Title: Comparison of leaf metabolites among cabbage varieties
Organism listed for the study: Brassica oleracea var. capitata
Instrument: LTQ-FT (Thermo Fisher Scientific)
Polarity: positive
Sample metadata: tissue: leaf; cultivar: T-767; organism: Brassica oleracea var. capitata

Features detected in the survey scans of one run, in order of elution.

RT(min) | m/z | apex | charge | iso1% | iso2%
0.21 | 235.181 | 1.3e5 | - | - | -
0.26 | 308.001 | 3.6e5 | 1 | 14 | -
0.26 | 311.995 | 9.0e4 | - | - | -
0.26 | 378.035 | 6.5e4 | - | - | -
0.47 | 308.002 | 1.9e5 | 1 | 14 | -
0.47 | 376.039 | 4.4e4 | - | - | -
0.72 | 378.035 | 5.6e4 | - | - | -
0.80 | 308.001 | 3.8e5 | - | - | -
0.80 | 235.180 | 1.9e5 | 1 | 21 | -
0.80 | 311.995 | 9.5e4 | - | - | -
0.80 | 307.998 | 7.2e4 | - | - | -
0.80 | 376.038 | 6.9e4 | - | - | -
0.80 | 311.001 | 5.2e4 | - | - | -
1.05 | 311.995 | 4.5e4 | - | - | -
1.19 | 235.180 | 1.3e5 | - | - | -
1.25 | 311.995 | 9.1e4 | 1 | 17 | -
1.25 | 311.001 | 4.9e4 | - | - | -
1.27 | 235.180 | 1.9e5 | - | - | -
1.27 | 376.038 | 6.4e4 | 1 | 17 | -
1.27 | 309.004 | 4.9e4 | - | - | -
1.49 | 235.180 | 1.7e5 | - | - | -
1.49 | 311.995 | 7.5e4 | 1 | 16 | 10
1.49 | 609.269 | 4.7e4 | 1 | 36 | -
1.73 | 235.180 | 1.2e5 | - | - | -
1.92 | 308.001 | 4.3e5 | 1 | 15 | 11
1.92 | 235.180 | 2.0e5 | 1 | 21 | -
1.92 | 311.995 | 1.1e5 | 1 | 10 | -
1.92 | 810.373 | 9.1e4 | 2 | 84 | -
1.92 | 376.038 | 8.2e4 | - | - | -
1.92 | 307.998 | 7.1e4 | - | - | -
1.92 | 378.035 | 6.6e4 | - | - | -
1.92 | 311.001 | 6.2e4 | 1 | 5 | 18
1.92 | 609.269 | 6.0e4 | - | - | -
1.92 | 267.951 | 4.5e4 | - | - | -
2.16 | 235.180 | 1.4e5 | 1 | 18 | -
2.24 | 308.001 | 2.0e5 | - | - | -
2.32 | 378.035 | 4.4e4 | - | - | -
2.54 | 810.416 | 5.7e5 | 2 | 88 | -
2.54 | 308.000 | 4.9e5 | 1 | 14 | -
2.54 | 311.995 | 1.2e5 | 1 | 19 | 8
2.54 | 810.399 | 1.0e5 | 2 | 102 | -
2.54 | 376.038 | 8.5e4 | - | - | -
2.54 | 378.035 | 7.1e4 | - | - | -
2.54 | 311.001 | 6.7e4 | - | - | -
2.54 | 265.954 | 5.0e4 | - | - | -
2.54 | 818.414 | 4.7e4 | 2 | 68 | -
2.54 | 267.951 | 4.6e4 | 1 | 7 | 26
2.75 | 308.001 | 3.2e5 | 1 | 7 | -
2.75 | 311.995 | 8.5e4 | 1 | 16 | -
2.75 | 376.038 | 6.1e4 | - | - | -
2.91 | 311.995 | 6.4e4 | - | - | -
3.41 | 235.180 | 1.2e5 | 1 | 20 | -
3.41 | 376.038 | 4.4e4 | - | - | -
3.69 | 311.994 | 4.6e4 | - | - | -
3.79 | 235.180 | 1.6e5 | - | - | -
3.79 | 376.038 | 6.2e4 | - | - | -
3.79 | 378.035 | 5.1e4 | - | - | -
3.79 | 309.004 | 4.4e4 | - | - | -
3.91 | 810.417 | 5.0e5 | 2 | 84 | -
3.91 | 308.001 | 5.0e5 | 1 | 14 | -
3.91 | 376.039 | 8.6e4 | 1 | 13 | -
3.91 | 810.375 | 6.6e4 | 2 | 77 | -
3.91 | 311.001 | 6.4e4 | - | - | -
3.91 | 236.184 | 4.6e4 | - | - | -
4.13 | 235.180 | 1.2e5 | - | - | -
4.26 | 308.001 | 2.0e5 | - | - | -
4.26 | 376.038 | 4.4e4 | - | - | -
4.92 | 235.180 | 1.6e5 | - | - | -
4.95 | 376.038 | 5.7e4 | - | - | -
4.95 | 378.035 | 5.5e4 | - | - | -
5.00 | 235.180 | 1.6e5 | 1 | 2 | -
5.03 | 810.373 | 8.9e4 | 2 | 86 | -
5.03 | 307.998 | 7.1e4 | - | - | -
5.03 | 609.269 | 6.9e4 | - | - | -
5.03 | 309.995 | 5.8e4 | - | - | -
5.19 | 376.038 | 6.3e4 | - | - | -
5.19 | 811.921 | 5.3e4 | - | - | -
5.28 | 810.416 | 4.9e5 | 2 | 85 | -
5.28 | 308.001 | 4.7e5 | 1 | 14 | 81
5.28 | 311.995 | 1.3e5 | - | - | -
5.28 | 810.399 | 1.2e5 | 2 | 86 | -
5.28 | 378.035 | 6.9e4 | - | - | -
5.28 | 236.184 | 4.9e4 | - | - | -
5.28 | 265.954 | 4.7e4 | - | - | -
5.28 | 267.951 | 4.5e4 | - | - | -
5.96 | 235.180 | 1.4e5 | 1 | 20 | -
6.01 | 311.995 | 5.2e4 | 1 | 19 | -
6.15 | 376.048 | 5.6e5 | - | - | -
6.25 | 177.062 | 7.9e4 | - | - | -
6.25 | 380.032 | 4.6e4 | - | - | -
6.27 | 325.117 | 1.8e5 | 1 | 14 | -
6.27 | 325.119 | 7.7e4 | 1 | 31 | -
6.27 | 427.095 | 6.6e4 | - | - | -
6.30 | 1189.433 | 4.5e4 | - | - | -
6.39 | 276.119 | 3.3e5 | 1 | 13 | -
6.39 | 618.234 | 2.9e5 | 1 | 20 | -
6.39 | 494.153 | 1.5e5 | 1 | 22 | -
6.39 | 361.153 | 8.2e4 | - | - | -
6.39 | 276.117 | 6.7e4 | - | - | -
6.39 | 836.270 | 5.7e4 | - | - | -
6.42 | 458.186 | 3.3e5 | 1 | 24 | -
6.42 | 723.195 | 1.8e5 | 1 | 25 | -
6.42 | 489.192 | 8.6e4 | - | - | -
6.42 | 1065.311 | 6.3e4 | 1 | 43 | -
6.42 | 458.181 | 6.0e4 | - | - | -
6.42 | 157.097 | 4.8e4 | - | - | -
6.44 | 490.176 | 3.9e5 | 1 | 12 | -
6.44 | 522.202 | 1.1e5 | - | - | -
6.47 | 685.239 | 8.5e4 | 1 | 29 | -
6.47 | 503.208 | 6.4e4 | 1 | 19 | -
6.47 | 490.170 | 5.0e4 | - | - | -
6.47 | 490.161 | 4.8e4 | - | - | -
6.50 | 360.150 | 6.9e5 | 1 | 16 | -
6.50 | 702.266 | 3.9e5 | 1 | 27 | -
6.50 | 1044.382 | 1.8e5 | 1 | 37 | -
6.50 | 360.146 | 8.9e4 | - | - | -
6.50 | 360.141 | 8.9e4 | - | - | -
6.50 | 1386.496 | 6.3e4 | - | - | -
6.50 | 702.235 | 5.6e4 | - | - | -
6.52 | 504.191 | 3.7e5 | 1 | 22 | -
6.52 | 381.079 | 3.1e5 | 1 | 16 | 7
6.52 | 264.071 | 2.6e5 | - | - | -
6.52 | 475.176 | 5.2e4 | - | - | -
6.52 | 606.187 | 4.6e4 | - | - | -
6.57 | 623.214 | 7.7e4 | - | - | -
6.57 | 677.179 | 7.3e4 | - | - | -
6.57 | 264.069 | 4.4e4 | - | - | -
6.62 | 235.180 | 1.3e5 | 1 | 20 | -
6.62 | 380.032 | 6.9e4 | - | - | -
6.62 | 242.087 | 6.5e4 | - | - | -
6.62 | 377.041 | 4.8e4 | - | - | -
6.70 | 378.035 | 2.4e5 | - | - | -
6.73 | 242.087 | 1.3e5 | - | - | -
6.75 | 263.016 | 1.1e5 | - | - | -
6.89 | 541.118 | 7.0e5 | - | - | -
6.89 | 171.113 | 3.3e5 | - | - | -
6.89 | 541.099 | 1.1e5 | - | - | -
6.92 | 342.139 | 1.1e5 | - | - | -
6.92 | 159.112 | 9.2e4 | - | - | -
6.98 | 159.113 | 1.8e5 | - | - | -
7.22 | 810.398 | 4.7e4 | - | - | -
7.35 | 235.180 | 1.5e5 | 1 | 22 | -
7.49 | 266.232 | 4.9e4 | - | - | -
7.49 | 376.029 | 4.9e4 | - | - | -
7.55 | 377.041 | 6.0e4 | - | - | -
7.58 | 235.180 | 1.5e5 | - | - | -
7.78 | 1118.720 | 9.5e4 | - | - | -
7.81 | 380.032 | 8.5e4 | 1 | 19 | -
8.04 | 210.061 | 8.1e4 | - | - | -
8.07 | 437.972 | 4.8e4 | - | - | -
8.10 | 210.061 | 7.0e4 | - | - | -
9.11 | 266.232 | 4.6e4 | - | - | -
9.13 | 235.180 | 1.4e5 | 1 | 25 | -
9.48 | 235.180 | 1.5e5 | - | - | -
10.04 | 308.091 | 5.2e5 | - | - | -
10.04 | 308.088 | 1.3e5 | - | - | -
10.04 | 150.058 | 1.1e5 | - | - | -
10.04 | 308.085 | 9.2e4 | - | - | -
10.15 | 409.017 | 4.6e4 | - | - | -
10.22 | 210.060 | 4.5e4 | - | - | -
10.25 | 210.061 | 2.2e5 | - | - | -
10.25 | 437.972 | 1.1e5 | - | - | -
10.25 | 402.087 | 1.0e5 | - | - | -
10.25 | 409.019 | 9.1e4 | 1 | 9 | -
10.27 | 438.980 | 7.8e4 | - | - | -
10.84 | 259.092 | 6.6e4 | - | - | -
11.20 | 307.083 | 4.4e4 | - | - | -
11.67 | 173.128 | 1.1e5 | - | - | -
11.93 | 380.032 | 7.8e4 | - | - | -
12.01 | 810.399 | 5.2e4 | - | - | -
12.04 | 173.128 | 5.3e5 | 1 | 9 | -
12.04 | 173.126 | 9.8e4 | - | - | -
12.04 | 1232.789 | 5.6e4 | 1 | 58 | -
12.04 | 380.300 | 5.6e4 | - | - | -
12.07 | 132.102 | 8.7e4 | - | - | -
12.07 | 384.222 | 8.2e4 | - | - | -
12.10 | 173.127 | 1.1e5 | - | - | -
12.10 | 173.129 | 7.5e4 | - | - | -
12.12 | 173.128 | 5.0e5 | 1 | 10 | -
12.12 | 263.138 | 5.1e4 | - | - | -
12.15 | 263.142 | 3.0e5 | 1 | 9 | -
12.20 | 313.121 | 2.1e5 | - | - | -
12.20 | 223.108 | 1.5e5 | - | - | -
12.20 | 434.201 | 6.4e4 | - | - | -
12.22 | 182.081 | 1.4e5 | - | - | -
12.22 | 263.140 | 6.8e4 | - | - | -
12.22 | 313.119 | 6.5e4 | - | - | -
12.28 | 377.041 | 4.9e4 | 1 | 16 | -
12.47 | 173.128 | 4.2e5 | 1 | 10 | -
12.47 | 173.127 | 9.7e4 | - | - | -
12.47 | 173.129 | 6.3e4 | - | - | -
12.47 | 270.154 | 5.3e4 | - | - | -
12.50 | 384.222 | 9.6e5 | 1 | 13 | -
12.50 | 173.128 | 4.4e5 | 1 | 10 | -
12.50 | 384.218 | 2.0e5 | 1 | 19 | -
12.50 | 173.126 | 1.0e5 | - | - | -
12.50 | 1232.788 | 4.9e4 | - | - | -
12.53 | 384.213 | 1.4e5 | 1 | 17 | -
12.53 | 609.269 | 5.7e4 | - | - | -
12.58 | 377.041 | 4.6e4 | - | - | -
12.75 | 253.128 | 1.2e5 | - | - | -
12.78 | 270.154 | 3.5e5 | - | - | -
12.78 | 505.248 | 2.3e5 | 1 | 24 | -
12.78 | 270.154 | 1.0e5 | - | - | -
12.78 | 270.150 | 6.5e4 | - | - | -
12.84 | 235.179 | 5.0e4 | - | - | -
12.92 | 377.041 | 5.7e4 | - | - | -
12.98 | 235.180 | 1.6e5 | - | - | -
12.98 | 798.287 | 4.8e4 | - | - | -
13.13 | 235.180 | 1.7e5 | - | - | -
13.20 | 469.353 | 5.0e4 | 1 | 47 | -
13.69 | 325.139 | 5.5e5 | 1 | 14 | -
13.69 | 325.136 | 1.1e5 | 1 | 12 | -
13.72 | 235.180 | 1.7e5 | - | - | -
13.90 | 469.353 | 4.4e4 | - | - | -
14.08 | 235.180 | 1.8e5 | - | - | -
14.08 | 469.353 | 4.6e4 | 1 | 44 | -
14.34 | 377.041 | 5.4e4 | - | - | -
14.38 | 266.232 | 4.8e4 | - | - | -
14.47 | 412.196 | 1.7e5 | 1 | 13 | -
14.47 | 235.180 | 1.6e5 | 1 | 25 | -
14.47 | 506.186 | 4.8e4 | - | - | -
14.57 | 208.115 | 5.2e4 | - | - | -
14.61 | 207.112 | 8.9e5 | 1 | 15 | -
14.61 | 311.142 | 3.0e5 | - | - | -
14.61 | 207.110 | 1.4e5 | 1 | 19 | -
14.61 | 311.140 | 8.4e4 | - | - | -
14.61 | 311.136 | 5.0e4 | - | - | -
14.61 | 379.038 | 4.5e4 | - | - | -
14.64 | 207.110 | 1.9e5 | 1 | 15 | -
14.64 | 630.141 | 5.1e4 | - | - | -
14.67 | 207.113 | 1.1e6 | 1 | 13 | -
14.67 | 166.085 | 1.3e5 | 1 | 8 | -
14.67 | 1266.772 | 5.4e4 | 1 | 111 | -
14.69 | 166.086 | 6.4e5 | 1 | 2 | -
14.69 | 166.084 | 1.2e5 | 1 | 8 | -
14.69 | 810.899 | 5.4e4 | - | - | -
14.72 | 207.114 | 6.7e4 | - | - | -
14.80 | 471.103 | 7.2e5 | 1 | 20 | 16
14.80 | 471.089 | 9.3e4 | 1 | 14 | 10
14.84 | 482.089 | 7.0e4 | - | - | -
14.90 | 377.041 | 5.8e4 | - | - | -
14.99 | 469.353 | 4.7e4 | - | - | -
15.02 | 536.197 | 4.6e4 | - | - | -
15.07 | 442.207 | 3.0e5 | 1 | 29 | -
15.07 | 442.201 | 4.6e4 | - | - | -
15.07 | 442.194 | 4.4e4 | 1 | 24 | -
15.12 | 220.118 | 6.5e4 | - | - | -
15.21 | 354.078 | 2.1e5 | 1 | 11 | 9
15.40 | 503.186 | 6.4e4 | - | - | -
15.43 | 472.217 | 2.4e5 | 1 | 21 | -
15.51 | 235.180 | 2.2e5 | - | - | -
15.63 | 485.117 | 8.4e4 | - | - | -
15.69 | 485.119 | 2.2e5 | 1 | 17 | 15
15.80 | 469.353 | 4.5e4 | - | - | -
16.11 | 773.213 | 1.3e5 | 1 | 44 | -
16.14 | 379.038 | 5.1e4 | - | - | -
16.17 | 236.184 | 4.4e4 | - | - | -
16.26 | 236.184 | 4.9e4 | - | - | -
16.44 | 235.180 | 2.4e5 | - | - | -
16.47 | 448.193 | 8.5e4 | - | - | -
16.58 | 355.102 | 4.3e5 | 1 | 20 | -
16.58 | 355.099 | 9.2e4 | - | - | -
16.58 | 235.179 | 6.4e4 | - | - | -
16.58 | 355.094 | 6.2e4 | - | - | -
16.58 | 726.223 | 5.0e4 | 1 | 37 | -
16.97 | 1123.676 | 4.5e4 | 1 | 65 | -
17.03 | 205.097 | 4.9e5 | 1 | 13 | -
17.03 | 205.094 | 1.0e5 | 1 | 24 | -
17.05 | 246.123 | 3.3e5 | - | - | -
17.05 | 235.180 | 2.5e5 | - | - | -
17.05 | 205.095 | 1.4e5 | 1 | 17 | -
17.05 | 246.122 | 8.2e4 | - | - | -
17.05 | 246.119 | 4.8e4 | - | - | -
17.08 | 205.097 | 6.7e5 | 1 | 9 | -
17.08 | 857.247 | 2.0e5 | 1 | 38 | -
17.13 | 653.157 | 3.3e5 | 1 | 27 | 9
17.13 | 670.184 | 1.6e5 | 1 | 24 | -
17.19 | 544.014 | 5.1e4 | - | - | -
17.22 | 483.121 | 2.7e5 | 1 | 21 | 9
17.22 | 817.172 | 2.0e5 | 1 | 39 | 13
17.22 | 931.182 | 1.3e5 | 1 | 39 | -
17.22 | 449.068 | 1.2e5 | 1 | 13 | -
17.22 | 914.156 | 1.1e5 | 1 | 43 | -
17.22 | 834.199 | 8.9e4 | 1 | 38 | -
17.22 | 466.101 | 7.3e4 | 1 | 12 | -
17.25 | 466.094 | 8.2e5 | 1 | 16 | 9
17.25 | 369.111 | 5.9e5 | 1 | 17 | -
17.25 | 369.108 | 1.3e5 | - | - | -
17.25 | 369.102 | 1.0e5 | 1 | 16 | -
17.25 | 817.156 | 4.8e4 | 1 | 31 | -
17.25 | 1057.342 | 4.4e4 | 1 | 51 | -
17.58 | 566.207 | 2.4e5 | 1 | 32 | -
17.61 | 377.041 | 7.1e4 | - | - | -
17.64 | 702.296 | 1.2e5 | - | - | -
17.64 | 319.151 | 6.8e4 | - | - | -
17.64 | 1123.676 | 5.4e4 | 1 | 76 | 23
17.71 | 376.029 | 6.3e4 | - | - | -
17.74 | 876.258 | 7.0e4 | 1 | 34 | -
17.77 | 235.180 | 2.6e5 | - | - | -
17.88 | 236.184 | 4.4e4 | - | - | -
18.06 | 235.180 | 2.5e5 | - | - | -
18.13 | 407.105 | 8.7e4 | - | - | -
18.21 | 386.050 | 1.4e5 | - | - | -
18.24 | 949.261 | 4.6e4 | - | - | -
18.29 | 355.101 | 6.6e4 | - | - | -
18.32 | 339.107 | 1.2e5 | 1 | 23 | -
18.43 | 318.156 | 7.2e5 | 1 | 2 | -
18.43 | 319.159 | 1.6e5 | - | - | -
18.43 | 318.153 | 1.5e5 | 1 | 23 | -
18.43 | 318.149 | 1.4e5 | 1 | 26 | -
18.46 | 236.184 | 5.1e4 | - | - | -
18.48 | 876.259 | 6.8e4 | 1 | 37 | -
18.53 | 355.102 | 1.6e5 | 1 | 19 | -
18.58 | 700.280 | 1.6e5 | - | - | -
18.58 | 387.128 | 6.3e4 | - | - | -
18.70 | 380.032 | 1.3e5 | 1 | 16 | -
18.73 | 496.105 | 6.7e5 | 1 | 19 | 11
18.73 | 399.122 | 6.5e5 | 1 | 20 | 5
18.73 | 877.194 | 1.5e5 | 1 | 32 | -
18.73 | 513.131 | 1.1e5 | 1 | 14 | -
18.73 | 479.078 | 9.9e4 | - | - | -
18.73 | 974.176 | 9.7e4 | 1 | 40 | -
18.73 | 399.111 | 8.6e4 | 1 | 14 | -
18.73 | 1087.352 | 5.7e4 | 1 | 50 | -
18.76 | 399.118 | 1.1e5 | - | - | -
18.76 | 991.203 | 6.2e4 | - | - | -
18.87 | 470.104 | 1.1e5 | - | - | -
18.90 | 457.127 | 1.8e5 | 1 | 20 | -
18.94 | 387.128 | 1.0e5 | - | - | -
18.94 | 369.118 | 5.6e4 | - | - | -
18.94 | 620.269 | 5.0e4 | - | - | -
18.97 | 613.126 | 2.0e5 | - | - | -
19.00 | 470.165 | 5.2e4 | - | - | -
19.00 | 487.192 | 5.0e4 | - | - | -
19.03 | 332.171 | 6.2e4 | - | - | -
19.11 | 633.202 | 8.7e4 | - | - | -
19.11 | 874.297 | 4.9e4 | - | - | -
19.17 | 663.212 | 9.6e4 | 1 | 38 | -
19.17 | 904.308 | 6.9e4 | - | - | -
19.26 | 379.038 | 6.4e4 | - | - | -
19.29 | 310.165 | 6.6e5 | 1 | 17 | -
19.29 | 310.162 | 1.1e5 | 1 | 30 | -
19.29 | 310.158 | 9.7e4 | 1 | 20 | -
19.29 | 538.191 | 6.7e4 | - | - | -
19.29 | 405.157 | 4.7e4 | - | - | -
19.34 | 225.076 | 8.7e4 | - | - | -
19.34 | 773.249 | 5.0e4 | - | - | -
19.37 | 556.105 | 5.6e5 | 1 | 20 | -
19.37 | 404.155 | 4.2e5 | 1 | 19 | -
19.37 | 790.276 | 1.6e5 | 1 | 31 | -
19.37 | 404.151 | 5.8e4 | - | - | -
19.37 | 404.144 | 5.2e4 | - | - | -
19.46 | 387.201 | 1.3e5 | - | - | -
19.49 | 236.184 | 5.8e4 | - | - | -
19.77 | 235.180 | 2.8e5 | - | - | -
19.82 | 1082.316 | 6.0e4 | - | - | -
19.85 | 469.353 | 5.0e4 | 1 | 46 | -
19.98 | 876.259 | 6.5e4 | - | - | -
20.03 | 235.180 | 2.9e5 | - | - | -
20.38 | 308.106 | 1.4e5 | - | - | -
20.44 | 772.265 | 1.1e5 | 1 | 39 | -
20.49 | 251.085 | 2.2e5 | - | - | -
20.49 | 560.269 | 7.5e4 | - | - | -
20.49 | 251.083 | 6.4e4 | - | - | -
20.52 | 455.108 | 6.9e4 | - | - | -
20.58 | 236.184 | 6.0e4 | - | - | -
20.68 | 236.184 | 7.3e4 | - | - | -
20.76 | 418.022 | 1.3e5 | - | - | -
20.91 | 437.145 | 2.5e5 | 1 | 9 | 20
20.98 | 437.148 | 1.1e6 | 1 | 18 | 5
20.98 | 437.136 | 1.4e5 | 1 | 16 | 8
20.98 | 266.232 | 5.3e4 | 1 | 18 | -
21.04 | 235.180 | 3.2e5 | 1 | 3 | -
21.07 | 839.260 | 6.7e4 | - | - | -
21.10 | 869.271 | 9.7e4 | - | - | -
21.10 | 1110.364 | 5.2e4 | 1 | 67 | -
21.28 | 376.029 | 6.9e4 | - | - | -
21.31 | 737.228 | 4.9e4 | - | - | -
21.58 | 235.180 | 3.2e5 | 1 | 24 | -
21.58 | 467.159 | 2.4e5 | - | - | -
21.78 | 469.353 | 5.3e4 | - | - | -
22.24 | 164.020 | 5.7e4 | - | - | -
22.47 | 697.233 | 5.5e4 | - | - | -
22.50 | 235.180 | 3.0e5 | - | - | -
22.67 | 310.067 | 1.3e5 | - | - | -
22.67 | 377.041 | 7.9e4 | - | - | -
22.69 | 496.131 | 5.0e5 | 1 | 23 | 11
22.69 | 469.120 | 1.4e5 | 1 | 26 | -
22.69 | 496.116 | 6.5e4 | 1 | 20 | -
22.69 | 496.125 | 6.3e4 | - | - | -
22.75 | 236.184 | 6.5e4 | - | - | -
22.94 | 323.123 | 5.9e5 | 1 | 18 | -
22.94 | 306.097 | 5.8e5 | 1 | 16 | -
22.94 | 628.213 | 3.6e5 | 1 | 28 | -
22.94 | 611.187 | 1.7e5 | 1 | 47 | -
22.94 | 323.121 | 1.2e5 | 1 | 17 | -
22.94 | 306.094 | 1.2e5 | 1 | 19 | -
22.94 | 914.370 | 1.1e5 | 1 | 55 | 18
22.94 | 323.117 | 8.9e4 | 1 | 14 | -
